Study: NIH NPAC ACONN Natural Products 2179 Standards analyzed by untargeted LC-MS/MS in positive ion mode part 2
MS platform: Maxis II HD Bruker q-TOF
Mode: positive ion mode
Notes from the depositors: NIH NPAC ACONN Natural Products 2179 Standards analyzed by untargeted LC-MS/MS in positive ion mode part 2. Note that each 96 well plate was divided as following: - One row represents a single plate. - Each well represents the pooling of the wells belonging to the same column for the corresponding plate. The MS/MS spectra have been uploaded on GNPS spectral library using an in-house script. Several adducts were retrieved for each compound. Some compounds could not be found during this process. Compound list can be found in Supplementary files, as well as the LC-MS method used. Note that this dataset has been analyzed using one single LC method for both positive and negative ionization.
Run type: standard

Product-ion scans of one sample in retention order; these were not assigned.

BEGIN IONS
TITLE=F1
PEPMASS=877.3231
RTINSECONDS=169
355.120 399
337.109 999
325.108 926
307.096 155
305.081 530
290.055 177
219.103 300
213.056 148
201.056 359
137.060 676
END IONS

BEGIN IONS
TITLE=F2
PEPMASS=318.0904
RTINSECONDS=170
180.984 423
171.004 323
162.976 368
155.086 260
152.991 974
145.066 248
143.086 273
134.980 999
84.958 557
79.020 533
END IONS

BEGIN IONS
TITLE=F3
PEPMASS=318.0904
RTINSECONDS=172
199.000 317
180.985 719
174.067 128
171.004 207
162.974 514
152.988 365
134.986 186
128.059 123
84.959 999
79.023 266
END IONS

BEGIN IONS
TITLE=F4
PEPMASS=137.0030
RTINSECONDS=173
125.012 221
116.005 265
104.015 543
99.004 91
95.999 999
95.011 680
94.995 220
86.993 879
86.003 242
77.989 211
END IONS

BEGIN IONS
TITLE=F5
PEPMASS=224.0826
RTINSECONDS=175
201.044 249
194.080 347
185.074 703
176.069 678
171.002 309
152.988 509
150.953 273
134.980 999
116.969 322
109.064 250
END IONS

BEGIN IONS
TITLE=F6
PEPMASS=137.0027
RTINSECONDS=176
125.007 63
120.965 61
116.007 166
104.015 503
95.999 774
95.010 999
86.993 712
86.004 343
79.003 59
77.987 295
END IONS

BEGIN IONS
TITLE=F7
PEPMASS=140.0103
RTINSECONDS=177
126.970 219
124.967 430
110.012 327
102.000 257
99.003 999
97.008 480
89.997 303
88.993 283
80.992 248
78.997 247
END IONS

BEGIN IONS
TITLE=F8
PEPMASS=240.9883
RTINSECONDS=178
199.006 292
180.985 414
171.000 148
162.975 455
144.061 91
138.993 114
134.977 177
120.977 132
102.970 236
84.957 999
END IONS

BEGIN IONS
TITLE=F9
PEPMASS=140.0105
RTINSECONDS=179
108.993 246
107.007 189
104.958 146
101.008 290
99.003 999
97.991 161
97.008 765
80.993 257
78.994 153
77.988 169
END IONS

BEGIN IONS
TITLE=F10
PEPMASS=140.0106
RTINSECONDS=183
131.992 238
125.974 434
110.984 352
99.004 558
97.007 999
96.000 227
88.999 343
80.993 275
79.022 279
78.996 702
END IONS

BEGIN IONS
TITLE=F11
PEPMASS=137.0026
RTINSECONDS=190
116.006 116
104.014 481
97.004 83
95.999 626
95.009 999
88.001 63
86.993 479
86.003 279
78.012 40
77.988 98
END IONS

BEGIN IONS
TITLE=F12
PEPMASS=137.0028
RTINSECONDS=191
116.007 180
109.987 91
105.007 93
104.014 415
97.004 112
95.999 454
95.009 999
86.993 712
86.003 279
77.988 253
END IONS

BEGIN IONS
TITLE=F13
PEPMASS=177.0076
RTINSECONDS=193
147.006 95
117.004 179
116.006 190
105.012 141
104.014 430
96.005 338
95.010 999
86.994 125
86.004 295
76.998 114
END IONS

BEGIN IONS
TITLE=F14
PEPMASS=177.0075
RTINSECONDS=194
147.007 135
125.012 116
117.004 167
116.006 254
104.015 324
96.006 334
95.009 999
86.997 109
86.003 310
76.998 133
END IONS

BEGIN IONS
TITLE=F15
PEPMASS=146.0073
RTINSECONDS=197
125.011 133
116.009 149
108.959 127
104.015 222
95.999 210
95.009 999
88.916 118
86.995 157
86.003 202
77.988 227
END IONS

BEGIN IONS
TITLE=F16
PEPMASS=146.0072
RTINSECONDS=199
134.921 173
104.014 172
95.999 599
95.010 999
90.949 174
89.975 101
86.993 264
86.005 386
77.988 195
77.000 113
END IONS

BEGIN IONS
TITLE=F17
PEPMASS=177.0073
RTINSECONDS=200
147.005 109
125.011 125
118.001 127
117.003 180
116.007 269
104.015 437
96.007 330
95.009 999
86.994 84
86.003 262
END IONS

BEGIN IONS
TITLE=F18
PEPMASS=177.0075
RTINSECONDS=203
147.007 123
125.011 90
117.002 123
116.006 190
105.013 91
104.015 503
96.007 189
95.010 999
86.994 175
86.004 287
END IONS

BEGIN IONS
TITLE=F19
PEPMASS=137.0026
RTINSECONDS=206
125.013 162
116.006 97
104.013 380
97.003 123
95.998 659
95.010 999
87.996 125
86.993 884
86.002 292
77.988 251
END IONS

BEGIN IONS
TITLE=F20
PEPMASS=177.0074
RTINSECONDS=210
125.011 150
117.004 197
116.006 409
108.995 120
105.014 179
104.015 557
96.007 261
95.009 999
86.994 214
86.002 286
END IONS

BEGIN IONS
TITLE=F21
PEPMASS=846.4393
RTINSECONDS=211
416.217 64
415.214 674
281.140 184
147.067 44
136.084 52
135.081 438
129.056 84
120.090 64
119.086 999
107.084 79
END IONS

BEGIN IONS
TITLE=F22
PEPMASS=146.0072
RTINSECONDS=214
134.920 491
117.976 335
116.912 281
116.007 355
108.962 297
104.014 945
96.001 486
95.010 999
90.947 445
77.988 307
END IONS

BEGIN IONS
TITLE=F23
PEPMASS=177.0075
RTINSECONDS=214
125.012 82
118.001 121
117.005 175
116.007 285
105.012 103
104.015 534
96.007 284
95.009 999
86.997 189
86.003 345
END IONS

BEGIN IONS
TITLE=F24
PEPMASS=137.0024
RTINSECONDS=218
116.005 486
104.015 484
96.000 949
95.009 999
87.996 127
86.994 818
86.004 158
77.986 345
76.997 143
73.984 77
END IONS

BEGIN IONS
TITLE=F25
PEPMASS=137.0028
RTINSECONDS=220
125.011 70
116.007 287
107.000 66
104.015 456
96.000 968
95.009 999
86.993 785
86.003 272
77.988 210
77.000 72
END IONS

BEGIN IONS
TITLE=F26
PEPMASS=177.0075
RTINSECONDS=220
126.011 116
118.000 124
117.005 144
116.006 232
104.015 511
97.005 119
96.005 330
95.009 999
86.996 273
86.004 285
END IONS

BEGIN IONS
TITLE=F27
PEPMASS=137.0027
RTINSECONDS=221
116.006 161
104.015 345
101.997 45
96.000 949
95.009 999
88.000 97
87.018 43
86.993 542
86.003 148
77.988 320
END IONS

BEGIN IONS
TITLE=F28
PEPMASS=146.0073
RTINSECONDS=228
134.919 194
118.926 255
116.906 156
116.005 201
100.940 130
95.998 264
95.008 999
86.995 189
86.001 193
71.960 134
END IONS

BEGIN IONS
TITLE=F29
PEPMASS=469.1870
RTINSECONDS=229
451.176 379
437.158 245
423.182 277
413.126 232
381.098 999
367.118 546
353.102 789
325.107 311
231.066 540
137.025 433
END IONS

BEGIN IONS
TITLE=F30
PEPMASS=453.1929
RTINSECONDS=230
453.191 161
421.167 234
397.129 560
350.111 135
349.105 462
337.107 187
331.100 131
326.077 133
325.072 999
295.064 302
END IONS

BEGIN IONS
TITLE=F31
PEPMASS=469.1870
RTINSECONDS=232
451.176 282
437.163 453
423.185 332
413.126 525
381.098 483
367.120 604
353.103 999
231.067 692
153.055 305
137.024 892
END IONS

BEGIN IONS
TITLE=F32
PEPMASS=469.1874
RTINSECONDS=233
438.166 211
437.161 999
413.124 318
381.101 195
367.120 262
353.103 386
325.106 177
231.066 339
167.034 508
137.025 325
END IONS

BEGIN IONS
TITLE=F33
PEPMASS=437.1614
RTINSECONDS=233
437.162 999
409.168 150
394.100 97
382.098 115
379.095 97
351.088 156
269.115 129
213.053 136
167.033 512
137.027 127
END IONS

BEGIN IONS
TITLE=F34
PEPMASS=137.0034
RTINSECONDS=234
116.007 99
104.013 454
96.000 999
95.010 837
87.993 95
86.993 859
86.976 131
86.001 96
77.986 126
76.997 105
END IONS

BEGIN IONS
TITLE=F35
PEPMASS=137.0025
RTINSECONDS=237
108.012 53
104.014 537
101.002 55
99.006 72
95.999 999
95.009 527
89.904 86
86.993 702
86.004 280
77.988 147
END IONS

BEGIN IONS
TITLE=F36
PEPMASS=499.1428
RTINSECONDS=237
499.145 63
444.084 237
443.081 999
365.101 106
349.074 161
347.093 76
213.056 101
201.022 61
187.078 55
134.036 54
END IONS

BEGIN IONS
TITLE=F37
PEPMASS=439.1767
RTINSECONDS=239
408.151 159
407.150 869
379.150 37
364.098 71
351.087 165
350.070 57
349.072 149
138.028 93
137.024 999
137.003 49
END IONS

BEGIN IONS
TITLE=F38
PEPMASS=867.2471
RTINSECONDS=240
867.253 336
811.191 302
705.200 337
650.142 338
649.137 999
365.098 227
364.096 884
363.089 306
335.093 553
287.055 181
END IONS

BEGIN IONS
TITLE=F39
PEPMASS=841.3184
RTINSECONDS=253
422.170 184
421.166 781
367.110 18
366.106 211
365.103 999
348.096 39
347.093 165
319.099 28
311.058 29
213.055 48
END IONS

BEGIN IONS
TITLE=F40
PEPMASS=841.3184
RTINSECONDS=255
422.170 117
421.168 488
367.113 14
366.108 184
365.104 999
347.092 62
311.056 16
214.061 11
213.055 105
187.076 12
END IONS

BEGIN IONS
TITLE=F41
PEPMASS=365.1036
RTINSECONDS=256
365.103 999
349.073 99
348.096 26
347.093 226
311.051 94
213.055 226
203.069 57
187.077 26
159.044 35
137.024 42
END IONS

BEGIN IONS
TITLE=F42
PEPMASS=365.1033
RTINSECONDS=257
365.105 999
349.070 73
348.098 50
347.094 145
323.054 60
311.057 73
213.055 311
203.073 50
195.031 55
151.038 62
END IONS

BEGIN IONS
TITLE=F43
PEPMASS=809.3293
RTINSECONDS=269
407.178 49
406.174 263
405.173 999
405.090 26
350.113 214
349.106 842
332.105 75
331.098 253
303.100 61
295.067 29
END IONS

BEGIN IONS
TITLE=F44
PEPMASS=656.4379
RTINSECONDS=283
656.441 999
494.388 73
476.378 104
414.337 43
374.338 81
362.342 86
181.050 61
124.041 67
122.059 37
85.102 45
END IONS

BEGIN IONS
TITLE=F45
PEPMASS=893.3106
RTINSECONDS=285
893.314 999
837.240 48
834.303 48
833.305 83
777.206 28
753.284 47
730.491 25
608.197 51
607.207 133
441.017 25
END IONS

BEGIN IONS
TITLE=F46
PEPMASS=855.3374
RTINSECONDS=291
855.341 557
800.284 400
799.280 962
767.251 303
463.177 570
365.107 473
285.112 313
249.078 242
231.065 999
137.060 391
END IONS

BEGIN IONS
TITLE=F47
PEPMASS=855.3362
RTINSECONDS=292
855.339 508
800.284 421
799.283 755
463.174 443
407.116 299
365.103 565
287.126 318
233.081 251
231.066 999
137.061 484
END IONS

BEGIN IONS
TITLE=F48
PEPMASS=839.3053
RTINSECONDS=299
839.312 471
784.251 445
783.247 999
771.246 94
727.181 184
716.188 113
715.183 231
365.102 110
285.113 96
233.083 82
END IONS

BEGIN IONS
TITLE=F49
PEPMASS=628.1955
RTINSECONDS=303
371.102 464
359.029 246
356.072 281
355.072 950
299.063 989
285.010 502
225.043 999
223.064 485
91.058 263
73.047 249
END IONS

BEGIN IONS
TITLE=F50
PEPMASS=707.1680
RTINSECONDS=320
707.173 999
431.091 8
373.085 9
301.067 10
299.079 15
227.040 12
225.046 13
223.059 12
93.056 8
91.058 23
END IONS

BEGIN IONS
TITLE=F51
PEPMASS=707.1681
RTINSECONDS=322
707.170 999
663.053 22
447.116 29
422.286 14
363.024 15
358.076 16
357.072 26
228.048 31
227.042 15
73.041 25
END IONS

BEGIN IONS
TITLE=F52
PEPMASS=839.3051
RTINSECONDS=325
839.307 99
784.249 86
783.247 189
497.128 86
421.167 136
366.108 190
365.104 999
347.094 45
335.095 42
213.056 103
END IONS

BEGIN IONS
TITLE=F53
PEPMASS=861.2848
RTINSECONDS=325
861.291 999
806.236 22
805.240 22
459.150 16
444.153 53
443.150 153
442.137 31
441.136 134
387.088 97
219.177 14
END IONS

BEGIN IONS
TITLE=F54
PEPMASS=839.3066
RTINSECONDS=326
839.303 73
784.245 68
783.245 225
497.129 127
421.165 164
366.107 200
365.103 999
335.090 78
231.065 52
213.055 93
END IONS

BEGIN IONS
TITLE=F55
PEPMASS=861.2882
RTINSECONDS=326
861.290 999
805.231 85
445.156 18
444.151 24
443.154 112
442.134 32
441.135 155
387.082 101
220.179 27
219.179 43
END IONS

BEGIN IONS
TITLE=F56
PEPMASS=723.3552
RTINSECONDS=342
723.358 607
668.304 218
667.297 999
483.113 139
481.103 160
429.100 231
427.089 348
410.076 141
409.076 564
231.069 146
END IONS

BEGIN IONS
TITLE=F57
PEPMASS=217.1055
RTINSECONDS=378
217.105 999
200.075 74
161.095 56
154.934 54
148.978 97
147.948 60
130.979 85
123.029 102
79.052 108
END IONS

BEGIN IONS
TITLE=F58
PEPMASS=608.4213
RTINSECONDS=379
608.427 999
565.481 24
564.407 29
398.253 21
324.289 25
308.300 22
289.065 20
283.265 22
204.986 27
144.988 20
END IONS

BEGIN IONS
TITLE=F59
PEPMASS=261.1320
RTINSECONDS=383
261.130 999
228.896 57
194.012 83
189.094 105
189.014 61
171.000 157
156.963 59
154.957 102
131.049 59
92.950 171
END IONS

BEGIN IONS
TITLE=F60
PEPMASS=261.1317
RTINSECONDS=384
261.132 999
204.004 53
200.944 44
170.993 126
156.966 112
151.077 43
131.963 56
130.075 42
123.045 47
91.048 55
END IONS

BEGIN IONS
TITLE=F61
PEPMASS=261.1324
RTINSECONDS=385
261.131 999
210.888 62
206.079 59
194.010 59
180.990 101
180.959 56
176.005 115
116.972 100
104.060 68
92.948 57
END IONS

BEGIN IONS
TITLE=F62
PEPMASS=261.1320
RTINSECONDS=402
261.133 999
245.153 94
228.894 45
194.010 113
179.113 65
170.993 275
148.080 50
128.067 55
107.046 50
105.069 51
END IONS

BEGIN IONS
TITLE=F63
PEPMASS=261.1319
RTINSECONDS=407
261.132 999
233.901 74
192.872 92
189.011 89
184.055 57
180.995 73
154.949 112
138.962 74
119.086 77
77.040 86
END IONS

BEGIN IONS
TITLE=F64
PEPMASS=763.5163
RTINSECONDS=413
763.519 105
686.447 33
685.444 118
559.526 21
317.035 23
216.116 19
162.993 17
102.128 214
102.074 52
101.071 999
END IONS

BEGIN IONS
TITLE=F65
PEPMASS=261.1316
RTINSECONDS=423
261.130 999
189.095 63
188.157 55
183.117 43
154.949 73
154.885 46
151.117 61
151.072 65
116.974 157
105.045 59
END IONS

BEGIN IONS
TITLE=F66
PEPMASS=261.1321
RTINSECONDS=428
261.134 999
246.912 43
232.117 66
228.898 114
220.168 47
194.002 52
176.009 59
175.149 41
133.975 43
133.067 51
END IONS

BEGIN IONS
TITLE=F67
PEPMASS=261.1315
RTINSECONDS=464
261.132 999
220.173 63
189.095 50
155.067 55
146.071 77
145.065 39
133.067 72
132.053 39
123.046 67
105.071 159
END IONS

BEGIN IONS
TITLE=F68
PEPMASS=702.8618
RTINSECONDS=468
566.891 18
498.898 16
430.917 220
363.926 15
362.928 285
294.940 59
227.954 24
226.953 999
158.965 490
90.977 496
END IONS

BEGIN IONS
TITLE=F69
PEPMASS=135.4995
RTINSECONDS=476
108.960 879
104.984 147
104.014 413
95.998 736
95.009 840
90.948 999
86.992 756
86.002 237
77.987 183
72.937 279
END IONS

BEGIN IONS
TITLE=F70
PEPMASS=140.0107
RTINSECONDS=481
134.901 185
125.972 330
124.967 385
117.016 184
101.995 195
99.003 999
97.008 507
92.982 212
80.990 189
78.994 254
END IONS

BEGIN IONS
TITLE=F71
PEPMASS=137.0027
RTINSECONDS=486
125.011 112
116.007 172
104.015 472
97.001 81
95.999 785
95.010 999
88.002 63
86.993 684
86.003 270
77.988 251
END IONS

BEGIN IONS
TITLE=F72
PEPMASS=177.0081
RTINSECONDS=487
125.011 161
117.004 160
116.007 304
105.013 118
104.014 566
97.002 139
96.007 457
95.009 999
86.995 116
86.004 379
END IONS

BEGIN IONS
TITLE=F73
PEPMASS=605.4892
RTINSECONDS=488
575.489 170
546.483 99
545.993 182
545.489 999
247.930 97
173.947 104
170.958 899
168.961 134
155.934 167
152.947 657
END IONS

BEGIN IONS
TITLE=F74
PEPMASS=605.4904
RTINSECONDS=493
575.488 111
565.965 129
545.993 194
545.488 913
188.966 132
173.944 108
170.958 999
155.934 264
152.947 451
137.924 100
END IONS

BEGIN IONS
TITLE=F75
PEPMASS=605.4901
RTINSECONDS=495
575.494 209
566.492 139
565.964 136
546.489 141
545.988 301
545.489 999
188.968 307
170.958 993
155.934 237
152.947 493
END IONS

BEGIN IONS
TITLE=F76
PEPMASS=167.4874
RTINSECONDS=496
152.968 746
152.931 375
138.020 411
134.956 999
134.919 872
108.016 509
102.000 678
100.000 573
97.009 433
90.949 553
END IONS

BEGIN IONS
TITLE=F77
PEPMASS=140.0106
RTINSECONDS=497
124.963 140
119.015 234
117.014 138
110.004 95
108.957 104
99.003 560
97.007 999
88.992 195
78.995 459
75.977 95
END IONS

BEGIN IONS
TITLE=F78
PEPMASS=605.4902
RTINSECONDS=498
575.482 133
565.967 129
546.491 169
545.987 142
545.487 809
321.928 129
188.969 240
170.958 999
155.934 169
152.948 479
END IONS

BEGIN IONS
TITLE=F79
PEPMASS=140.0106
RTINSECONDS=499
124.965 738
119.016 369
115.020 175
109.999 174
99.003 993
97.010 999
95.011 198
80.993 135
79.022 368
78.996 571
END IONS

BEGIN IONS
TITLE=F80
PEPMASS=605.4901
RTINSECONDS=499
575.488 171
566.484 153
565.970 180
545.985 110
545.491 589
188.971 100
170.958 999
155.934 111
152.947 509
137.924 127
END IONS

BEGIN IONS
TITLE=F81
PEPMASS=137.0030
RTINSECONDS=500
125.007 71
116.007 109
104.012 283
98.013 56
97.008 74
95.999 999
95.008 593
86.993 473
86.002 201
77.988 222
END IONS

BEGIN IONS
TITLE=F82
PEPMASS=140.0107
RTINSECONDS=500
131.999 113
124.972 206
117.011 210
109.978 209
99.003 999
97.007 769
90.981 126
86.992 128
80.989 190
78.996 355
END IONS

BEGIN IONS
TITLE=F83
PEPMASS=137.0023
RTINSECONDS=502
125.011 221
116.005 111
104.015 516
99.005 180
97.000 170
95.999 830
95.009 999
86.993 769
86.003 321
77.989 223
END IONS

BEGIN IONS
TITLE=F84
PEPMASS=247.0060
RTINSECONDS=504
187.003 583
186.930 212
171.904 383
168.992 307
168.919 270
159.007 999
153.894 219
143.984 358
143.013 506
140.998 183
END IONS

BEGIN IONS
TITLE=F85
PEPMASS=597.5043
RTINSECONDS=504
565.959 142
545.950 91
537.493 98
529.001 138
528.498 999
519.497 264
507.491 133
395.484 141
247.942 87
154.986 213
END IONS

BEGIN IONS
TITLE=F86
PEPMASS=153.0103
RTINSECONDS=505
141.018 198
140.981 447
139.001 181
123.011 222
118.016 129
108.990 133
104.994 147
101.016 184
97.008 999
78.996 399
END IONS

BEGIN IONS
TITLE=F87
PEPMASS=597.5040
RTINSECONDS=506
565.960 130
538.004 72
529.504 79
528.999 170
528.497 999
519.994 124
519.499 197
431.949 70
170.959 70
136.974 99
END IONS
